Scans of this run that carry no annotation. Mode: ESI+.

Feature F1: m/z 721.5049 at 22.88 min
'123.0411': 742
'157.8919': 425
'181.0859': 482
'184.0721': 1000
'237.1103': 406
'240.8430': 496
'269.1379': 462
'270.2311': 432
'371.1616': 727
'403.1889': 467
'411.3672': 424
'432.1067': 431
'495.5251': 468
'522.1533': 473
'661.4146': 609

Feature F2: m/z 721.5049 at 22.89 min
'373.1196': 27
'579.7272': 28
'591.3853': 73
'603.4372': 27
'621.5859': 31
'633.4691': 39
'636.4554': 83
'643.6571': 30
'647.4521': 38
'660.4565': 33
'661.4096': 230
'663.5244': 71
'665.5029': 54
'675.6419': 27
'685.5776': 73
'686.7474': 52
'687.6002': 27
'694.6500': 61
'702.7532': 66
'703.6436': 218
'704.6265': 95
'721.5101': 1000

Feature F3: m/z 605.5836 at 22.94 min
'137.0768': 23
'151.1147': 46
'179.0724': 32
'192.9962': 42
'299.2236': 784
'300.2213': 39
'345.2932': 41
'346.2995': 692
'461.4232': 27
'475.2213': 23
'517.4921': 44
'531.4036': 32
'545.3189': 112
'546.3110': 23
'547.3433': 36
'549.4337': 38
'559.4240': 33
'561.5142': 34
'569.5698': 161
'570.5470': 829
'587.6136': 397
'588.5182': 1000

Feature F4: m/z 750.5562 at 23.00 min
'184.0085': 288
'361.2343': 170
'364.3626': 206
'390.1726': 1000
'494.3877': 118
'553.1542': 91
'626.4777': 291
'663.3655': 328
'665.2702': 170
'672.5799': 93
'687.4180': 243
'689.6161': 202
'690.4714': 319
'691.4583': 98
'692.3619': 231
'704.5156': 94
'714.3365': 279
'715.4669': 399
'723.5742': 151
'731.7722': 350
'732.5933': 909
'733.4891': 225

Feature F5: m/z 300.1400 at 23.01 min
'58.0888': 158
'95.1001': 269
'106.0345': 140
'109.0918': 118
'127.0102': 104
'179.1789': 130
'199.0991': 139
'208.0947': 100
'211.2093': 162
'212.1414': 160
'215.9271': 295
'223.2496': 164
'225.0114': 214
'237.2993': 141
'240.1037': 806
'241.1085': 248
'254.1227': 123
'258.1551': 261
'264.1870': 100
'282.3424': 775
'283.1444': 1000
'289.0824': 169

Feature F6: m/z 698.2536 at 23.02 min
'147.0656': 156
'149.0448': 423
'167.0554': 48
'207.0323': 216
'209.0116': 50
'221.0844': 1000
'225.0428': 543
'239.0950': 271
'281.0511': 409
'295.1031': 333
'299.0616': 250
'313.1130': 27
'341.0175': 27
'355.0698': 94
'369.1217': 131

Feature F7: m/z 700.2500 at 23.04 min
'147.0655': 184
'149.0447': 509
'151.0415': 80
'207.0321': 239
'221.0842': 1000
'222.0848': 259
'223.0807': 311
'225.0427': 568
'226.0429': 156
'227.0391': 162
'239.0949': 270
'241.0912': 84
'281.0509': 325
'282.0513': 122
'283.0483': 188
'295.1029': 239
'296.1038': 98
'297.1000': 144
'299.0613': 224
'300.0620': 88
'301.0588': 119
'371.1198': 90

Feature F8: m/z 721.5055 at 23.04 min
'91.9373': 724
'123.0414': 661
'190.9275': 549
'197.0764': 885
'200.0713': 698
'236.9711': 649
'238.0782': 653
'253.1411': 728
'282.7127': 601
'353.1800': 656
'399.9032': 624
'501.4659': 740
'605.3669': 1000
'631.1786': 607
'667.4936': 961

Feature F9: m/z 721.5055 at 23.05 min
'339.2703': 154
'383.1673': 121
'533.5630': 132
'559.2840': 152
'563.0317': 147
'574.4747': 163
'591.3748': 326
'607.4969': 313
'633.4853': 204
'636.4935': 203
'645.3490': 137
'661.5318': 958
'663.4189': 218
'665.3384': 158
'675.6844': 130
'685.5825': 400
'686.7344': 333
'689.5900': 165
'694.5336': 178
'702.8837': 585
'703.6831': 1000
'704.6100': 458

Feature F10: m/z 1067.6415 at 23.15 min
'787.3307': 135
'843.3932': 724
'899.4560': 943
'955.5184': 1000
'1011.5810': 209

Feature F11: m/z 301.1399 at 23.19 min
'98.9376': 31
'149.0458': 42
'159.1102': 112
'179.1754': 27
'193.1041': 75
'197.1205': 93
'213.0633': 36
'215.1002': 40
'231.1385': 132
'240.1768': 1000
'241.0712': 57
'242.2196': 24
'242.9669': 67
'245.0512': 49
'255.1664': 46
'282.1890': 40
'283.3169': 206
'284.2084': 68

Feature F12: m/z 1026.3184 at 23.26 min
'236.9680': 110
'311.0549': 29
'681.0720': 31
'754.9654': 69
'975.5723': 25
'977.0329': 1000

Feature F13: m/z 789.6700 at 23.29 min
'124.9996': 48
'184.0732': 1000
'185.0769': 240
'186.0777': 79

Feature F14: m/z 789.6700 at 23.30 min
'184.0337': 1000
'185.0531': 223
'186.0178': 74
'729.6655': 24
'770.7453': 64
'771.6879': 226

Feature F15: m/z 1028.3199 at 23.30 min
'163.0607': 69
'206.9450': 32
'223.0637': 82
'225.0432': 36
'237.0793': 1000
'238.0797': 220
'239.0758': 145
'292.7727': 29
'329.1073': 37
'465.4529': 34
'527.8613': 30
'659.3657': 30
'812.6669': 26
'917.3809': 36
'980.6141': 40

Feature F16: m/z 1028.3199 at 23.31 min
'236.9320': 76
'238.0046': 25
'683.1074': 21
'747.4369': 29
'756.1872': 26
'757.0540': 48
'775.4416': 49
'943.4648': 23
'967.8654': 32
'978.2614': 145
'979.0959': 1000
'1009.7675': 37
'1010.7040': 32

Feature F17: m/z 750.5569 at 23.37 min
'146.9818': 155
'184.0741': 24
'586.5927': 30
'604.6009': 23
'626.5845': 1000

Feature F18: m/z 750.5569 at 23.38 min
'626.6016': 1000
'663.5493': 27
'687.2537': 24
'732.6343': 58
'733.6717': 22

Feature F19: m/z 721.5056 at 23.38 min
'92.8732': 581
'125.9855': 544
'184.0726': 983
'254.3083': 596
'351.1945': 567
'667.4658': 1000
'717.0168': 644

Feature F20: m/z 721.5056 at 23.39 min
'489.4291': 37
'521.3320': 41
'531.2703': 53
'533.3559': 68
'591.3414': 72
'633.4948': 34
'636.3809': 80
'645.5565': 34
'647.4480': 35
'659.2479': 37
'661.3710': 312
'662.4622': 49
'663.5657': 94
'668.7913': 38
'675.4647': 51
'677.5478': 51
'685.5193': 125
'686.8828': 75
'702.7463': 87
'703.6284': 307
'704.6025': 147
'721.4949': 1000

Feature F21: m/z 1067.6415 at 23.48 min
'843.3854': 44
'899.4556': 251
'900.4556': 46
'955.5189': 1000
'956.5217': 296
'1011.5840': 117
'1012.5901': 27

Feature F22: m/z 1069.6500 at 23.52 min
'845.3992': 31
'900.4592': 79
'901.4628': 198
'956.5220': 266
'957.5249': 1000
'1013.5869': 109

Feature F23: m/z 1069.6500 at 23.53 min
'956.4382': 50
'957.4136': 161
'1012.5282': 190
'1013.4574': 1000

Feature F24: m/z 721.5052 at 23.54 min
'109.1362': 706
'123.9895': 629
'296.2189': 926
'307.7092': 821
'324.3840': 648
'347.7505': 741
'360.0804': 685
'371.1602': 1000
'489.7622': 649
'491.4469': 815
'523.0869': 778
'527.9661': 812
'605.3546': 939
'667.5114': 620
'717.4504': 702

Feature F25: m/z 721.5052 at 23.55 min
'327.1921': 96
'464.8381': 130
'517.3220': 95
'547.2570': 138
'591.3857': 351
'595.3465': 113
'618.7311': 95
'633.5289': 121
'636.2344': 162
'647.4609': 260
'659.6366': 94
'661.3060': 1000
'662.5071': 137
'663.4818': 197
'665.2720': 124
'684.9744': 104
'685.6433': 159
'686.6499': 263
'694.5714': 101
'702.5518': 201
'703.5224': 738
'704.4783': 516

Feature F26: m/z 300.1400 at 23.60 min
'82.9774': 90
'95.0264': 122
'99.0899': 75
'110.1236': 154
'127.0961': 137
'139.0139': 185
'170.0867': 239
'173.0308': 153
'184.1048': 146
'202.2368': 149
'205.2185': 79
'209.1577': 128
'211.2038': 114
'226.1009': 125
'240.0793': 381
'242.2560': 183
'243.2113': 253
'245.1063': 131
'246.0648': 136
'265.1795': 278
'283.2827': 1000
'284.9423': 190

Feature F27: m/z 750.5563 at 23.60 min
'141.9869': 271
'184.0719': 462
'215.8674': 304
'309.9525': 261
'315.2534': 257
'320.7607': 313
'328.9640': 269
'373.0758': 311
'406.9571': 269
'484.4026': 306
'602.9770': 263
'626.5850': 1000
'633.0277': 284
'669.4731': 509

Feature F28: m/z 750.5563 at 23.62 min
'282.3360': 101
'465.3598': 127
'466.3560': 132
'626.4974': 664
'637.0475': 117
'663.4755': 250
'664.8463': 172
'682.5330': 111
'686.6511': 117
'687.5181': 301
'689.6358': 188
'690.5007': 359
'691.4921': 127
'692.4576': 184
'714.5179': 109
'715.5306': 441
'720.7699': 117
'723.6140': 103
'731.3936': 173
'732.5161': 1000
'733.4595': 437
'741.6563': 123

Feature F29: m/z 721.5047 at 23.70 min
'92.9242': 504
'106.9977': 569
'107.0513': 462
'109.1003': 941
'114.9561': 612
'123.0414': 772
'184.0740': 1000
'197.0770': 602
'237.1090': 860
'255.1191': 576
'258.8246': 592
'267.1121': 668
'363.7740': 559
'372.1612': 643
'420.6792': 668
'505.2729': 498
'527.1229': 670
'542.2190': 734
'583.6456': 590
'605.3718': 815
'610.1013': 558
'667.4271': 678

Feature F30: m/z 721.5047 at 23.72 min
'395.3168': 91
'435.2083': 94
'465.1974': 94
'591.2508': 179
'595.3140': 121
'607.3250': 105
'632.9622': 148
'635.6426': 104
'636.4576': 117
'647.3508': 238
'661.2274': 1000
'663.4775': 209
'675.5388': 142
'677.3604': 95
'685.3408': 332
'686.5503': 222
'691.0963': 154
'694.7255': 165
'702.4406': 302
'703.4962': 870
'704.5082': 387
'712.0498': 221

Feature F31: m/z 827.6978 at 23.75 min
'183.9594': 1000
'322.9778': 57
'575.2421': 236
'591.3702': 42
'593.3351': 28
'739.6052': 138
'742.5676': 25
'743.4572': 79
'753.3693': 32
'765.6960': 45
'767.5083': 194
'768.5654': 90
'769.6710': 58
'781.6791': 31
'791.7134': 47
'809.5787': 557
'810.2743': 26

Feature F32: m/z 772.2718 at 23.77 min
'147.0655': 145
'149.0447': 410
'167.0553': 39
'207.0322': 204
'209.0116': 40
'221.0842': 1000
'225.0427': 511
'239.0949': 272
'281.0509': 383
'295.1028': 249
'299.0614': 247
'313.1129': 22
'355.0696': 109
'369.1216': 103

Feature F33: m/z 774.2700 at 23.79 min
'147.0655': 161
'149.0448': 485
'151.0415': 80
'207.0323': 219
'221.0843': 1000
'222.0849': 257
'223.0807': 260
'225.0428': 536
'226.0434': 125
'227.0392': 135
'239.0950': 266
'241.0918': 77
'281.0510': 323
'282.0513': 118
'283.0483': 150
'295.1030': 203
'296.1034': 83
'297.1003': 89
'299.0615': 195
'300.0624': 84
'301.0592': 101
'355.0689': 66

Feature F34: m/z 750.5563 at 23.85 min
'390.3022': 165
'451.3326': 193
'626.5765': 617
'632.7535': 184
'655.6184': 168
'663.3922': 497
'665.5053': 727
'669.5123': 195
'676.4474': 219
'686.6928': 305
'687.4955': 235
'689.3049': 159
'690.4410': 643
'691.4805': 227
'692.4195': 418
'694.3826': 373
'714.2577': 289
'715.6722': 596
'723.6374': 268
'732.0432': 1000
'732.7579': 879
'733.6500': 236

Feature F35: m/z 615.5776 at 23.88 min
'596.3990': 6
'615.5798': 1000

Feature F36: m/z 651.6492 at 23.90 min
'169.0723': 26
'171.0809': 27
'213.1692': 29
'341.2759': 103
'367.2827': 25
'591.4200': 43
'593.5342': 1000
'595.2584': 45
'615.5479': 22
'633.5107': 380

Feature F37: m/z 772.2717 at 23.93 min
'147.0655': 149
'149.0448': 409
'167.0551': 48
'184.0739': 28
'207.0322': 195
'209.0120': 42
'221.0843': 1000
'225.0427': 512
'239.0950': 275
'281.0511': 390
'285.0090': 25
'295.1030': 223
'299.0615': 235
'355.0698': 87
'369.1213': 85

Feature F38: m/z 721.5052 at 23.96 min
'95.0872': 647
'104.9354': 659
'123.0410': 786
'128.0448': 597
'166.9356': 678
'195.0995': 973
'196.9913': 706
'217.8059': 611
'244.1426': 677
'255.1189': 799
'275.1213': 680
'275.1712': 599
'367.9179': 706
'371.1598': 907
'385.1884': 773
'396.1730': 627
'546.1008': 694
'549.3138': 1000
'561.1044': 726
'682.9833': 763
'696.2841': 663
'706.4573': 697

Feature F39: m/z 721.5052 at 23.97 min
'297.1402': 80
'373.2194': 82
'434.9738': 124
'465.3737': 100
'584.9323': 79
'591.3846': 152
'633.3497': 125
'636.3463': 171
'647.5869': 83
'648.3358': 85
'661.4345': 562
'662.5649': 153
'663.5079': 203
'665.4247': 96
'675.4475': 157
'685.5870': 202
'686.6342': 90
'694.6730': 91
'702.5863': 334
'703.5573': 1000
'704.3598': 278
'712.6755': 98

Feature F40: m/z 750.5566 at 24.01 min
'546.3496': 157
'607.4203': 96
'610.2560': 149
'618.4380': 127
'626.6285': 220
'648.4720': 100
'663.5017': 534
'665.3632': 236
'672.5416': 127
'686.8134': 167
'687.5689': 166
'689.6495': 178
'690.5837': 486
'691.4731': 336
'692.4426': 463
'697.6700': 101
'714.2616': 272
'715.5894': 509
'731.8311': 343
'732.5109': 1000
'733.5494': 465
'741.3354': 169

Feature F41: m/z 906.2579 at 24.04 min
'147.0655': 139
'149.0448': 402
'167.0554': 50
'184.0734': 78
'207.0322': 141
'221.0844': 756
'225.0428': 343
'239.0949': 194
'266.9990': 140
'281.0511': 535
'285.0097': 244
'299.0615': 311
'326.9659': 60
'341.0176': 885
'344.9763': 59
'355.0699': 1000
'359.0286': 542
'400.9846': 182
'415.0373': 191
'418.9960': 53
'429.0884': 292
'475.0051': 68

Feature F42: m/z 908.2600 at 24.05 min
'149.0449': 651
'207.0323': 203
'221.0841': 995
'222.0851': 212
'225.0428': 431
'239.0947': 285
'281.0512': 597
'282.0509': 195
'283.0483': 225
'285.0096': 327
'299.0615': 436
'341.0172': 904
'342.0179': 351
'343.0153': 495
'355.0698': 1000
'356.0700': 534
'357.0675': 619
'359.0287': 623
'360.0284': 261
'361.0262': 295
'429.0886': 273
'431.0859': 251

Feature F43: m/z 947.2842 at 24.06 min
'134.1738': 227
'146.9651': 224
'184.0731': 1000
'246.2166': 266
'263.9325': 232
'340.9522': 227
'344.0060': 248
'355.0864': 263
'502.5722': 270
'607.6944': 248
'619.5180': 324
'928.5626': 303

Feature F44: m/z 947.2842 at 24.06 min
'645.3057': 148
'646.5664': 153
'662.4635': 213
'757.4847': 102
'811.2488': 210
'817.6583': 121
'858.5229': 108
'859.7075': 129
'861.9964': 263
'862.7435': 184
'884.5345': 122
'886.2345': 189
'886.9973': 192
'887.6219': 324
'888.7106': 117
'889.5331': 117
'904.1156': 110
'911.2791': 424
'912.1227': 121
'928.7235': 789
'929.7319': 1000
'930.5883': 274

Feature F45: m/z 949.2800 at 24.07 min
'309.2986': 104
'329.1753': 87
'371.2158': 140
'385.3725': 92
'403.2778': 123
'743.8943': 95
'759.6603': 116
'786.1582': 104
'799.8583': 95
'849.6582': 136
'863.7217': 172
'864.6436': 103
'886.6485': 100
'888.6081': 130
'889.6689': 121
'890.9620': 207
'904.8255': 88
'907.8720': 118
'913.6733': 351
'930.9548': 788
'931.7570': 1000
'932.8140': 410

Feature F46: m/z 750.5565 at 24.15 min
'420.4398': 53
'466.4776': 57
'490.4307': 62
'562.3350': 53
'626.4985': 95
'635.5538': 96
'636.4554': 757
'663.2631': 170
'664.3480': 76
'666.2324': 65
'687.5848': 131
'689.7712': 123
'690.6284': 196
'692.6214': 163
'714.0599': 51
'715.5956': 225
'723.6227': 104
'731.9684': 202
'732.5954': 297
'733.5043': 162
'742.0184': 92
'750.5534': 1000

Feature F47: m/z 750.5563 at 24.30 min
'282.2332': 300
'427.4559': 144
'498.2726': 151
'607.3492': 136
'626.6573': 139
'636.5886': 222
'663.4333': 430
'664.9550': 570
'666.0790': 129
'669.5564': 276
'687.5350': 191
'690.5165': 503
'692.4184': 389
'704.4617': 243
'705.3127': 122
'714.1274': 158
'715.5307': 545
'716.3707': 192
'723.5657': 154
'731.9628': 270
'732.7292': 1000
'733.5730': 631

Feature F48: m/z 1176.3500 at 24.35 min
'905.1559': 48
'1112.9752': 28
'1125.7281': 62
'1127.1178': 1000

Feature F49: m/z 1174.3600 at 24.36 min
'681.1317': 20
'829.0915': 31
'903.1348': 83
'1113.8934': 22
'1124.1678': 118
'1125.1704': 1000
'1155.8541': 47

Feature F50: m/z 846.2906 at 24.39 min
'147.0654': 142
'149.0447': 394
'167.0554': 45
'207.0321': 226
'209.0116': 49
'221.0842': 1000
'225.0427': 581
'239.0949': 272
'281.0509': 394
'285.0094': 26
'295.1029': 216
'299.0614': 248
'341.0179': 32
'355.0696': 106
'359.0280': 21
'369.1214': 71

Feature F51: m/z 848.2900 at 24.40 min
'147.0654': 143
'149.0447': 492
'151.0415': 59
'207.0322': 206
'221.0841': 1000
'222.0845': 240
'223.0804': 203
'225.0426': 598
'226.0429': 142
'227.0386': 107
'239.0948': 258
'240.0953': 72
'281.0508': 359
'282.0511': 124
'283.0483': 124
'295.1029': 177
'296.1036': 70
'297.0998': 74
'299.0614': 212
'300.0609': 80
'301.0591': 79
'355.0684': 68

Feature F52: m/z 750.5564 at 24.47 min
'576.6880': 117
'614.1722': 143
'620.2932': 134
'645.4906': 102
'651.4393': 109
'663.2581': 497
'665.2358': 204
'666.2588': 103
'669.1603': 121
'675.8116': 92
'687.3049': 317
'690.3159': 778
'691.4424': 109
'692.5798': 213
'693.6725': 171
'705.2872': 104
'714.6531': 357
'715.5449': 296
'731.6558': 238
'732.4451': 1000
'733.4841': 608
'741.2904': 144

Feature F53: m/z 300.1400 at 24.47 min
'100.0650': 93
'113.9258': 96
'125.1621': 75
'144.1515': 195
'169.0285': 110
'175.0657': 124
'200.1841': 108
'201.1586': 73
'214.9438': 214
'226.1663': 88
'239.9399': 86
'241.0128': 383
'243.1042': 78
'244.2015': 71
'254.2675': 200
'254.9653': 114
'257.0405': 122
'258.9651': 89
'266.3020': 113
'282.1383': 386
'283.1761': 1000
'284.1690': 106

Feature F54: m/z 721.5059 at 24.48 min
'123.0412': 837
'135.9051': 407
'140.1593': 437
'146.8979': 364
'181.0834': 759
'184.0727': 474
'197.0781': 513
'329.9434': 459
'371.1618': 556
'386.1839': 395
'397.2811': 426
'404.3112': 524
'437.3260': 727
'549.3188': 572
'594.3807': 1000
'605.3775': 556
'629.1644': 457
'654.1019': 408
'670.2427': 438
'695.2939': 410
'697.9153': 422

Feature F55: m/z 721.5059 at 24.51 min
'252.9507': 141
'397.1960': 148
'437.2564': 288
'580.3076': 313
'581.3870': 194
'591.2709': 250
'593.5051': 205
'594.3495': 487
'595.3699': 268
'636.2478': 230
'642.4277': 159
'645.4175': 155
'647.3019': 193
'661.2816': 891
'662.3739': 196
'663.4028': 279
'675.4319': 161
'685.4445': 255
'686.5305': 141
'702.7323': 514
'703.5364': 1000
'704.5963': 432

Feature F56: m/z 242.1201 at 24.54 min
'81.0432': 200
'110.1155': 53
'124.1249': 43
'137.0193': 147
'137.8425': 80
'142.0926': 104
'156.1408': 79
'157.1424': 63
'170.1832': 110
'178.9966': 54
'180.1787': 63
'182.1110': 1000
'183.0887': 255
'184.1174': 153
'195.9565': 102
'199.0951': 53
'200.0350': 467
'206.1283': 132
'207.1671': 93
'214.1554': 69
'224.1682': 839
'225.1297': 426

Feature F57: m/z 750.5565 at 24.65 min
'430.3067': 97
'575.3990': 95
'607.5367': 95
'629.5057': 90
'632.4536': 107
'634.5080': 145
'663.5291': 353
'665.3488': 305
'676.4446': 107
'685.1159': 90
'686.6624': 97
'687.4431': 160
'690.5032': 503
'692.4591': 149
'703.1376': 98
'707.4557': 98
'714.2911': 142
'715.4765': 687
'731.5661': 198
'732.5405': 1000
'733.5487': 650
'741.1674': 160

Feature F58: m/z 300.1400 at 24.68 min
'84.0322': 48
'86.1002': 146
'106.1002': 91
'123.9480': 93
'159.1071': 83
'167.2052': 84
'181.1235': 65
'183.1498': 61
'186.1898': 134
'190.2407': 34
'191.0094': 33
'199.1545': 150
'222.1846': 183
'223.2687': 156
'229.2367': 61
'239.1875': 120
'239.8631': 248
'254.2705': 103
'258.1402': 212
'265.3015': 37
'282.2494': 1000
'283.2986': 778

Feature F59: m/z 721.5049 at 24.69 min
'123.0410': 616
'123.0810': 333
'137.0574': 653
'162.1607': 303
'181.0840': 603
'195.0985': 744
'197.0790': 465
'211.0953': 427
'240.9002': 368
'249.7309': 354
'253.1108': 408
'255.1212': 547
'357.1449': 528
'371.1614': 688
'397.8661': 324
'549.3083': 629
'580.3602': 510
'590.8824': 380
'594.3785': 1000
'595.3956': 413
'605.3794': 878
'667.4688': 509

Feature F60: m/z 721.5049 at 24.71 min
'519.2795': 38
'531.3936': 39
'533.4171': 65
'579.4985': 50
'580.3688': 79
'591.2574': 81
'593.5647': 43
'594.5311': 129
'595.4725': 87
'605.4370': 33
'633.6223': 78
'636.3535': 98
'660.5557': 40
'661.4406': 282
'662.7553': 36
'663.5290': 66
'685.6237': 52
'694.6438': 43
'702.6389': 167
'703.6630': 253
'704.6552': 135
'721.5055': 1000

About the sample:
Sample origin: Homo sapiens
Acquired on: LTQ Velos ETD
Study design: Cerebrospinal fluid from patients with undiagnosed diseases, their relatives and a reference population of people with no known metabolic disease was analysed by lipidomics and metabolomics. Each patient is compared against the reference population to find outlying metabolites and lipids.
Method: LC-MS/MS lipidomics, positive mode
Clinical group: undiagnosed disease patient or relative
Material: cerebrospinal fluid
Data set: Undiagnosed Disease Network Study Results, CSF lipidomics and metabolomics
